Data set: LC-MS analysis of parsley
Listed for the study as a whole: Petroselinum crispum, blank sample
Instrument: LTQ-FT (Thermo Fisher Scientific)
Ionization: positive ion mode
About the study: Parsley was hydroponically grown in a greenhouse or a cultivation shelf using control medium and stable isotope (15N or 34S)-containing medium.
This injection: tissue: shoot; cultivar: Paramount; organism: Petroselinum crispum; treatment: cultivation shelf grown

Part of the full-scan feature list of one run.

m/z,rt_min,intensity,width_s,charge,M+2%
691.113,14.78,5.4e4,12,-,-
552.908,14.81,6.2e4,13,-,-
210.060,14.81,5.7e4,17,-,-
439.085,14.85,7.4e4,54,1,-
436.122,14.85,3.8e4,19,2,-
210.061,14.88,7.2e4,9,-,-
325.113,14.88,3.8e4,25,-,-
617.114,14.94,9.8e4,41,1,-
437.973,14.94,5.2e4,37,-,-
524.102,14.94,4.5e4,23,2,-
732.196,14.94,4.3e4,31,1,-
438.980,14.97,7.1e4,33,-,-
614.336,14.97,6.5e4,40,-,-
691.122,14.97,5.6e4,38,-,-
409.019,15.00,7.7e4,35,1,-
516.116,15.00,3.8e4,33,-,-
855.170,15.03,1.2e5,39,1,13
646.067,15.03,5.6e4,39,-,-
418.155,15.07,6.7e4,39,1,-
620.163,15.10,5.1e4,25,-,-
552.914,15.10,4.9e4,31,-,-
209.102,15.13,4.5e4,70,-,-
589.070,15.20,6.6e4,60,-,-
552.177,15.20,4.0e4,49,1,-
436.122,15.23,5.0e4,35,2,-
614.316,15.33,6.0e4,20,-,-
552.885,15.33,5.2e4,10,-,-
614.327,15.36,6.1e4,49,-,-
247.058,15.40,8.8e4,31,-,-
552.896,15.40,5.4e4,51,-,-
325.113,15.46,4.2e4,23,1,-
552.902,15.59,4.7e4,39,-,-
325.113,15.59,3.7e4,16,-,-
549.206,15.62,4.4e4,47,2,-
441.154,15.62,4.2e4,39,-,-
371.155,15.66,8.5e4,87,1,-
340.109,15.66,7.9e4,51,-,-
209.102,15.66,5.2e4,35,-,-
436.170,15.66,3.7e4,24,2,-
247.058,15.72,1.3e5,27,1,-
614.335,15.72,5.4e4,35,-,-
226.129,15.75,5.4e4,74,-,-
540.217,15.75,4.8e4,45,2,-
455.152,15.79,6.8e4,59,-,-
604.129,15.85,3.6e4,45,-,-
209.102,15.94,5.1e4,26,-,-
511.167,15.94,4.8e4,57,-,-
226.128,15.97,4.9e4,20,1,-
605.137,16.21,9.4e4,71,-,-
739.158,16.25,5.0e4,55,1,-
397.043,16.48,5.8e4,98,1,-
501.103,16.51,4.9e4,57,1,-
247.058,16.55,5.0e4,29,-,-
531.064,16.58,5.0e4,54,1,-
522.218,18.31,1.3e5,59,-,-
698.307,18.34,6.8e4,78,1,-
719.237,18.38,1.1e5,127,1,-
470.223,19.06,5.8e4,56,1,-
348.070,20.28,9.7e4,9,-,-
607.208,20.28,8.0e4,7,-,-
576.207,20.28,7.5e4,5,-,-
614.322,20.28,4.2e4,19,-,-
621.187,20.31,8.8e4,7,1,-
614.295,20.31,8.4e4,7,-,-
964.825,20.31,7.8e4,11,-,-
517.718,20.31,7.7e4,11,-,-
962.245,20.31,7.0e4,11,-,-
562.952,20.31,6.9e4,11,-,-
843.097,20.31,6.6e4,11,-,-
519.212,20.31,6.4e4,11,1,-
614.740,20.31,6.4e4,11,-,-
750.205,20.31,6.0e4,11,-,-
650.207,20.31,6.0e4,7,-,-
967.420,20.31,5.9e4,11,-,-
959.679,20.31,5.8e4,9,-,-
561.196,20.31,5.6e4,11,-,-
516.974,20.31,5.6e4,11,-,-
1120.612,20.31,5.2e4,11,-,-
562.073,20.31,5.2e4,11,-,-
1124.113,20.31,5.1e4,11,-,-
502.609,20.31,5.0e4,7,-,-
748.644,20.31,4.9e4,11,-,-
677.022,20.31,4.8e4,11,-,-
560.322,20.31,4.6e4,11,-,-
675.750,20.31,4.6e4,9,-,-
673.222,20.31,4.6e4,11,-,-
612.647,20.31,4.6e4,11,-,-
747.090,20.31,4.5e4,11,-,-
638.214,20.31,4.3e4,9,-,-
518.464,20.31,4.1e4,11,-,-
481.135,20.31,4.0e4,11,-,-
1122.360,20.31,3.8e4,11,-,-
518.838,20.31,3.7e4,11,-,-
546.196,20.31,3.7e4,7,-,-
500.118,20.34,1.3e5,7,-,-
604.201,20.34,1.2e5,7,1,-
552.865,20.34,5.2e4,9,-,-
1127.635,20.34,4.1e4,11,-,-
552.878,20.37,5.3e4,13,-,-
691.093,20.37,5.2e4,7,-,-
